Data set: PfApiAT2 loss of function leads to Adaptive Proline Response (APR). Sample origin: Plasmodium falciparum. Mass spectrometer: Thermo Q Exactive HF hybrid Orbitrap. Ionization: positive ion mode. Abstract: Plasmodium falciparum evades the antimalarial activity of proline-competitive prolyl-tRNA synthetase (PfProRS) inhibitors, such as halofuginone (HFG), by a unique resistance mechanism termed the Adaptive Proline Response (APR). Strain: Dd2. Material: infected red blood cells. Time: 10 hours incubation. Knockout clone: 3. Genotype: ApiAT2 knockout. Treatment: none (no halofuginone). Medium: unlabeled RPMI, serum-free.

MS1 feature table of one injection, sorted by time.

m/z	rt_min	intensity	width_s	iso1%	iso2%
772.546	6.80	3.6e5	3	52	-
796.545	6.80	3.5e5	4	46	-
726.503	6.80	2.9e5	2	54	-
124.087	6.81	2.2e6	2	-	-
101.071	6.81	1.1e6	2	-	-
127.125	6.81	3.6e5	1	-	-
128.131	6.81	3.3e6	1	-	-
765.584	6.81	6.9e5	2	50	13
164.092	6.81	3.8e5	5	-	-
692.520	6.82	1.3e6	3	42	11
371.326	6.82	8.1e5	3	24	-
130.050	6.82	5.2e5	7	8	-
692.556	6.82	3.3e5	3	47	-
214.081	6.82	3.0e5	13	-	-
184.169	6.83	6.1e5	4	13	-
124.087	6.83	2.8e6	2	-	-
130.159	6.83	2.8e6	4	-	-
260.106	6.83	9.5e5	4	-	-
776.577	6.84	7.3e5	6	42	-
102.128	6.84	1.3e6	1	-	-
778.593	6.84	5.6e5	4	-	-
83.060	6.84	5.0e5	4	-	-
149.059	6.84	3.2e5	4	-	-
127.125	6.85	2.1e6	2	-	-
101.071	6.85	1.6e6	2	-	-
678.505	6.85	1.4e6	4	42	13
210.050	6.85	7.5e5	4	11	-
173.130	6.85	3.1e6	4	-	-
130.159	6.85	3.0e6	1	-	-
147.076	6.85	1.2e6	5	-	-
221.092	6.85	4.3e5	4	13	-
779.598	6.85	3.2e5	5	-	-
139.131	6.86	1.1e6	1	-	-
157.110	6.86	4.0e5	3	-	-
124.087	6.87	3.2e6	2	8	-
127.125	6.87	2.1e6	2	-	-
218.100	6.87	1.3e6	4	11	-
301.284	6.87	3.4e5	4	22	-
72.081	6.87	6.5e5	5	-	-
102.128	6.88	1.6e6	3	-	-
130.159	6.88	3.4e6	2	-	-
116.107	6.88	4.1e5	7	10	-
196.118	6.88	2.8e5	3	-	-
97.076	6.89	2.9e5	4	-	-
101.071	6.89	2.2e6	3	-	-
75.100	6.89	1.2e6	3	-	-
121.101	6.89	5.2e5	2	10	-
174.149	6.90	6.3e5	6	-	-
186.218	6.90	6.9e5	2	-	-
138.133	6.90	3.7e5	2	-	-
186.213	6.90	3.5e5	7	-	-
102.128	6.91	1.8e6	2	-	-
130.097	6.91	8.4e5	5	8	-
188.228	6.91	3.8e5	15	-	-
156.138	6.91	3.4e5	4	-	-
72.081	6.92	8.9e5	3	-	-
285.334	6.92	4.0e5	16	-	-
70.065	6.92	2.9e5	3	11	-
141.958	6.92	3.6e5	2	-	-
87.055	6.92	3.0e5	7	-	-
231.170	6.93	1.9e6	5	12	-
129.139	6.93	1.7e6	5	-	-
201.123	6.93	1.3e6	5	14	-
214.085	6.93	5.5e5	13	-	-
202.216	6.93	1.3e6	16	-	-
164.092	6.93	3.9e5	5	-	-
147.076	6.93	2.6e6	5	-	-
101.071	6.93	2.5e6	5	5	-
284.331	6.93	1.8e6	28	-	-
83.060	6.93	8.5e5	9	-	-
121.101	6.93	8.3e5	4	-	-
118.065	6.93	5.7e5	1	-	-
116.071	6.93	4.9e5	3	-	-
118.086	6.93	4.4e5	9	-	-
70.065	6.93	3.7e5	2	-	-
139.125	6.93	3.4e5	4	-	-
247.166	6.93	3.2e5	10	-	-
100.112	6.93	3.1e5	15	-	-
288.289	6.93	3.1e5	13	-	-
124.087	6.94	2.2e6	2	-	-
112.112	6.94	3.6e5	10	-	-
130.159	6.95	4.0e6	2	-	-
165.054	6.95	2.1e6	3	11	-
129.139	6.95	1.8e6	5	8	-
136.076	6.95	1.2e6	4	10	-
226.045	6.95	7.5e5	4	15	-
123.044	6.95	3.1e5	3	-	-
203.223	6.96	2.7e6	9	-	-
72.081	6.96	9.3e5	5	-	-
230.140	6.96	4.5e5	9	18	-
131.162	6.96	3.8e5	13	-	-
124.087	6.97	3.5e6	2	-	-
130.086	6.97	3.4e6	3	7	-
200.085	6.97	7.7e5	4	14	-
118.065	6.97	6.1e5	13	-	-
158.154	6.97	8.5e5	5	11	-
138.134	6.97	3.0e5	3	-	-
102.128	6.97	1.6e6	4	-	-
104.107	6.97	1.3e6	5	5	-
365.277	6.97	7.6e5	4	-	-
